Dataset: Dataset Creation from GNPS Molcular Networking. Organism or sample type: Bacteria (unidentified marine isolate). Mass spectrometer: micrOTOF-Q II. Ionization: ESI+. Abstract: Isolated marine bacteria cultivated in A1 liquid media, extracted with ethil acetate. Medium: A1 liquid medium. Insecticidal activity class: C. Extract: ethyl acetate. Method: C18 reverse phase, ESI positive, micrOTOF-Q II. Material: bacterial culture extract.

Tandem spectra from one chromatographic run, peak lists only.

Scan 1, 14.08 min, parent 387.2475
96.039 56
107.090 68
110.073 49
130.063 56
284.150 46
313.218 54
351.222 79
352.253 48
353.270 50
369.216 100
370.199 81
371.066 68
372.199 48
385.252 77

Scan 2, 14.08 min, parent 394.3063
93.062 3
98.091 17
105.070 2
126.126 3
292.085 3
347.105 2
350.265 2
374.116 2
375.094 2
376.218 2
377.308 2
378.229 2
392.283 13
394.305 100

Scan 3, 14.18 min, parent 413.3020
98.089 4
105.073 5
107.079 4
117.069 3
297.219 4
313.238 3
327.110 4
353.170 4
369.104 4
381.100 3
397.218 3
398.333 5
411.301 3
413.301 100

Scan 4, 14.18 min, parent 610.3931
275.076 4
293.092 2
309.061 5
309.204 14
310.196 3
323.208 12
324.211 4
325.193 3
395.286 3
413.302 100
414.306 32
415.320 5

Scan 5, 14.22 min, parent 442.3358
107.036 6
117.086 100
118.095 9
126.035 7
130.058 9
285.151 7
291.213 8
309.221 14
367.274 11
425.147 7
425.304 65
426.305 16
427.148 6
440.307 28

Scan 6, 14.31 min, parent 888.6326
336.234 48
370.273 48
407.295 47
412.282 88
413.284 100
423.317 46
424.328 79
428.275 44
466.314 99
467.321 96
468.315 67
484.341 51
872.595 58
873.604 86

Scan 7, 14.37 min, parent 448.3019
91.050 12
130.062 10
274.081 9
319.236 12
324.124 9
337.261 17
373.163 12
374.156 10
395.288 15
412.278 46
413.292 15
414.292 14
415.182 10
433.196 100

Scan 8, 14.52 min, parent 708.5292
283.226 40
301.234 25
337.253 26
353.239 9
354.279 35
372.283 64
373.286 20
390.298 22
391.293 10
408.309 100
409.165 11
409.317 23
705.448 19
706.447 31

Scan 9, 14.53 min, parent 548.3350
105.065 4
130.072 6
158.062 5
159.067 5
280.143 6
289.142 4
312.107 5
354.277 5
355.256 4
356.099 4
532.315 10
546.273 7
546.355 9
548.335 100

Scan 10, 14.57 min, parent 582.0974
130.061 7
270.107 3
283.121 4
299.115 4
333.005 3
334.020 7
367.004 27
368.006 7
368.999 5
371.249 3
397.051 17
398.048 5
580.376 5
582.096 100

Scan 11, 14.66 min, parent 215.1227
90.036 13
92.052 20
94.062 14
103.053 59
104.053 37
105.050 30
107.046 31
115.050 34
118.037 100
119.044 82
120.040 57
129.068 27
130.062 55
132.046 20

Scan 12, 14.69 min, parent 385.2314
105.064 74
118.058 26
273.132 63
293.185 28
315.208 24
333.212 74
334.231 23
349.236 30
350.246 26
351.230 100
352.224 24
368.260 91
369.234 48
383.172 51

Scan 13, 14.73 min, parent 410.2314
130.064 28
131.079 6
279.205 7
296.122 7
321.219 7
339.231 47
354.270 9
355.264 6
357.241 100
358.242 30
375.244 13
377.290 14
408.235 7
410.233 87

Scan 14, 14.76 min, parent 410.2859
105.065 3
119.083 4
296.126 3
311.222 4
319.238 3
321.220 5
339.228 36
340.234 6
341.243 7
357.240 100
358.241 24
359.251 3
375.250 8
377.280 6

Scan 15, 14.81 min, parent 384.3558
100.072 25
101.076 3
107.086 2
212.824 1
285.289 22
286.289 8
293.216 1
324.146 1
328.289 1
331.184 1
365.128 2
365.319 1
382.162 2
384.356 100

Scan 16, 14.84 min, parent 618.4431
274.085 81
291.211 82
323.223 100
324.175 67
334.103 59
337.077 56
341.237 72
342.148 61
351.231 63
599.328 58
601.406 96
602.334 76
615.365 60
616.182 88

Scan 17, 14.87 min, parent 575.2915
109.099 5
271.208 4
275.096 4
287.219 4
294.102 4
415.322 15
416.321 4
472.279 7
473.279 3
490.293 12
491.295 4
572.281 7
573.266 10
575.293 100

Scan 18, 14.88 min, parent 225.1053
99.004 13
102.045 94
103.040 18
105.060 25
115.052 32
121.000 17
125.008 15
128.051 50
129.056 100
130.055 19
133.050 66
143.070 18
154.063 19
155.064 18

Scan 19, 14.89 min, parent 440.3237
95.081 47
105.059 51
115.074 75
117.086 100
322.118 59
353.234 44
367.248 41
385.230 51
387.257 49
389.263 92
396.220 47
403.254 46
422.222 41
438.270 77

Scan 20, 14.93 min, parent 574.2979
276.083 1
277.089 1
278.096 2
279.100 1
288.083 1
290.104 1
415.316 1
458.218 1
538.270 1
556.285 2
557.285 1
572.286 2
574.296 100

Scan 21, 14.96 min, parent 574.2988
119.082 1
264.084 1
276.089 1
278.099 1
290.100 1
302.098 1
458.212 1
538.284 1
539.274 1
556.284 2
557.299 1
558.276 1
572.277 1
574.297 100

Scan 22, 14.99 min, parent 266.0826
91.048 73
92.041 23
101.038 25
102.044 28
103.050 40
105.063 45
108.042 21
109.030 29
129.058 91
130.075 42
133.046 25
135.064 27
141.052 22
266.085 100

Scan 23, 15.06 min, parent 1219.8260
271.169 3
335.235 15
336.239 4
353.247 62
354.249 17
355.250 2
371.256 34
372.260 10
389.268 51
390.271 15
813.549 100
814.552 60
815.555 17
816.559 3

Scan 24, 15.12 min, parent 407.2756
105.070 12
107.082 9
119.083 8
307.245 22
308.244 5
325.250 7
335.236 25
353.248 100
354.251 26
355.253 4
371.255 30
372.264 7
389.272 14
390.277 4

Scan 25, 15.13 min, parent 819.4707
130.063 82
131.069 20
284.135 6
296.138 34
297.140 20
381.237 3
398.214 4
399.167 3
412.178 3
413.193 100
414.200 64
415.194 14
416.202 8
417.188 6

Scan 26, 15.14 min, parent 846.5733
351.230 42
353.241 26
369.245 28
370.235 30
387.245 32
388.254 28
406.267 34
423.270 87
424.277 59
425.287 31
440.296 87
441.296 100
442.299 31
445.250 33

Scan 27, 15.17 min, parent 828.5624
351.229 19
352.233 16
353.246 36
369.240 40
370.244 26
371.252 19
389.264 16
407.276 41
408.281 14
422.288 100
423.293 73
424.299 52
425.301 15
427.244 85

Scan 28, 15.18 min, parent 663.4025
118.062 8
121.066 4
139.086 8
187.086 3
257.128 100
258.130 29
259.132 4
307.238 3
353.243 11
371.253 7
389.264 9
390.280 2
407.279 6
408.286 2

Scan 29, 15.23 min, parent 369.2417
107.082 6
119.080 7
263.167 6
275.176 10
281.185 15
293.189 14
299.202 5
315.209 6
333.217 31
351.231 93
352.086 6
352.233 23
353.247 11
369.237 100

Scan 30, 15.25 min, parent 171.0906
97.011 8
102.045 25
103.050 100
104.052 7
105.049 10
112.017 6
114.023 8
115.056 24
117.060 10
118.060 9
119.069 10
130.066 16
143.062 12
171.091 17

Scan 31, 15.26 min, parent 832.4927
284.138 3
296.139 11
341.091 2
377.200 2
382.151 2
395.256 2
408.262 2
414.210 3
427.246 75
428.246 100
429.255 46
430.272 13
431.252 8
476.319 2

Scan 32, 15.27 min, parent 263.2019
91.048 19
93.066 17
103.047 100
105.025 24
108.096 23
122.077 33
126.029 45
129.071 24
130.058 92
131.071 22
137.006 18
143.081 22
237.092 20
261.135 26

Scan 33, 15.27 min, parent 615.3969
114.091 39
211.135 100
280.086 31
295.210 40
321.207 28
351.224 42
352.226 33
369.241 68
405.251 48
439.257 37
562.393 35
597.310 66
599.359 32
613.346 54

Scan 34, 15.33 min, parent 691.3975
259.146 3
269.208 5
287.138 100
288.137 23
289.140 3
369.236 6
370.236 4
379.243 3
387.252 11
388.252 3
405.263 7
422.277 3
689.444 5

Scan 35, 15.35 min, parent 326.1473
95.079 5
105.063 8
123.093 5
140.054 17
273.173 5
275.099 5
275.205 8
280.143 100
281.144 19
287.142 5
293.204 4
309.145 6
324.158 5
326.150 54

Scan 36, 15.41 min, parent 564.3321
105.065 6
119.081 3
158.061 3
274.079 3
293.211 3
335.247 3
336.257 2
353.246 7
371.253 18
372.111 2
372.270 3
562.214 3
562.353 4
564.329 100

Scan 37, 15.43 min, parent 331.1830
91.050 40
93.062 31
105.055 55
121.097 26
133.047 47
272.196 23
279.199 28
312.164 23
313.090 24
314.073 24
314.177 31
315.191 100
329.075 30
329.258 32

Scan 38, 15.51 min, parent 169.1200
90.041 45
102.057 57
103.048 100
104.045 41
107.084 39
109.134 11
112.070 40
113.020 7
116.044 39
139.049 46

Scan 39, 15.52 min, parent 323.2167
103.053 17
120.083 7
130.063 5
148.103 5
251.113 7
264.148 9
269.186 5
271.169 6
280.138 31
304.111 5
307.220 7
308.153 6
321.111 6
323.216 100

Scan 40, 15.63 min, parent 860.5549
132.098 23
370.251 45
371.262 23
406.170 27
422.291 68
423.298 94
424.183 100
424.277 41
425.180 36
453.182 24
456.383 27
466.317 25
479.277 29
860.552 66

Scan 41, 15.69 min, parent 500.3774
117.084 100
273.102 34
278.169 28
286.133 43
291.228 41
309.202 59
311.254 51
464.285 89
465.342 37
466.283 28
482.276 42
483.353 65
484.373 50
498.280 43

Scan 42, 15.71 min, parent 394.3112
98.092 12
105.064 3
121.023 1
121.098 1
269.206 1
274.089 1
290.097 1
292.094 2
313.217 1
350.278 1
364.211 1
392.189 1
392.292 2
394.309 100

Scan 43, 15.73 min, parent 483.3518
96.045 89
117.091 95
120.048 84
267.152 81
270.120 61
319.130 71
350.087 67
371.258 69
395.275 67
413.294 100
446.277 92
448.239 63
459.119 64
481.341 100

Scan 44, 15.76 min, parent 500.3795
117.089 100
274.100 12
277.209 9
284.116 10
291.211 27
296.107 9
309.226 13
349.248 16
367.264 17
462.254 21
483.126 10
483.346 64
484.355 12
485.340 10

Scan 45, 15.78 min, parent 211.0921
98.058 4
113.042 2
114.038 3
115.053 100
116.051 16
117.059 2
135.094 2
138.129 2
139.052 6
140.049 18
141.069 5
142.060 3

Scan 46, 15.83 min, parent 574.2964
105.069 2
262.066 3
264.076 2
276.079 7
277.092 3
290.093 5
291.109 2
396.177 2
520.251 2
538.282 11
539.262 4
540.273 2
556.272 3
574.298 100

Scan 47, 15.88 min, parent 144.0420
99.019 15
112.021 64
113.027 100
117.045 25

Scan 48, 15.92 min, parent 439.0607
330.083 5
358.067 11
359.070 5
385.229 10
387.253 9
391.051 21
392.054 7
401.301 12
402.293 6
403.258 6
405.249 6
409.012 5
420.306 5
439.057 100

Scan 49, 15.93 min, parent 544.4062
105.062 39
265.110 42
285.181 42
293.158 39
295.202 47
296.219 43
299.096 38
309.193 48
357.082 38
359.126 45
371.243 41
527.367 100
541.289 47
542.324 59

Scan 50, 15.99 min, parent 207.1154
92.047 38
95.021 34
95.992 38
97.007 82
105.030 81
106.030 44
107.072 100
108.082 34
120.035 43
123.993 93
125.005 89
133.100 37
152.020 50
164.015 42

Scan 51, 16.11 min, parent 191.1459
91.052 94
92.061 22
93.061 13
100.069 16
102.041 16
105.069 66
107.092 23
115.050 72
119.045 100
119.989 21
120.045 9
133.048 23
133.104 22
154.071 17

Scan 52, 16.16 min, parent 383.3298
107.079 16
119.074 18
132.099 18
255.215 14
289.170 16
306.122 16
324.229 13
363.148 25
364.138 16
365.180 14
366.290 15
367.230 23
381.207 50
383.331 100

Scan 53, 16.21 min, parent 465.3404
107.089 30
116.051 30
290.127 45
370.281 30
371.269 34
412.281 100
413.289 48
427.300 62
429.306 97
432.291 31
445.295 55
446.300 33
447.319 41
463.289 63

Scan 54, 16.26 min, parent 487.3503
99.086 10
319.235 10
325.221 11
335.237 35
337.249 19
351.234 23
433.316 64
435.336 100
436.338 23
451.331 71
452.329 10
453.301 12
469.333 15
485.232 13

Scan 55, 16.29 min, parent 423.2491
117.062 9
310.210 16
322.150 11
335.232 13
338.200 16
353.248 14
355.263 57
369.243 21
371.251 15
372.265 11
373.272 100
380.316 8
387.255 12
421.250 11

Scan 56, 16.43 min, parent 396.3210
269.186 17
271.197 7
297.211 7
315.234 26
325.244 17
341.245 40
342.247 19
343.256 15
359.257 15
360.248 10
378.312 25
379.311 11
394.295 11
396.325 100

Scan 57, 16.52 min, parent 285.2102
91.047 79
93.065 77
99.082 54
101.017 48
102.046 46
109.058 54
117.067 65
119.084 45
125.095 74
128.040 51
137.034 46
250.188 59
257.113 100
270.098 57

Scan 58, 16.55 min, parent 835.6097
355.261 82
356.264 100
357.267 32
373.271 33
374.273 42
375.278 16
426.318 58
427.322 70
428.323 30
429.259 86
430.262 34
818.584 36
819.588 39
820.587 11

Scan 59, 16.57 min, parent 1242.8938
355.263 36
371.257 17
373.273 79
374.276 21
424.304 52
425.306 25
426.319 55
817.579 28
818.581 16
832.589 27
833.593 22
834.605 100
835.608 52
836.608 16

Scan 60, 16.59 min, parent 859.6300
109.100 24
355.262 41
363.301 49
364.304 23
371.258 18
373.268 26
381.314 100
382.316 45
399.324 83
400.325 33
417.333 73
418.338 29
436.303 17
453.337 18
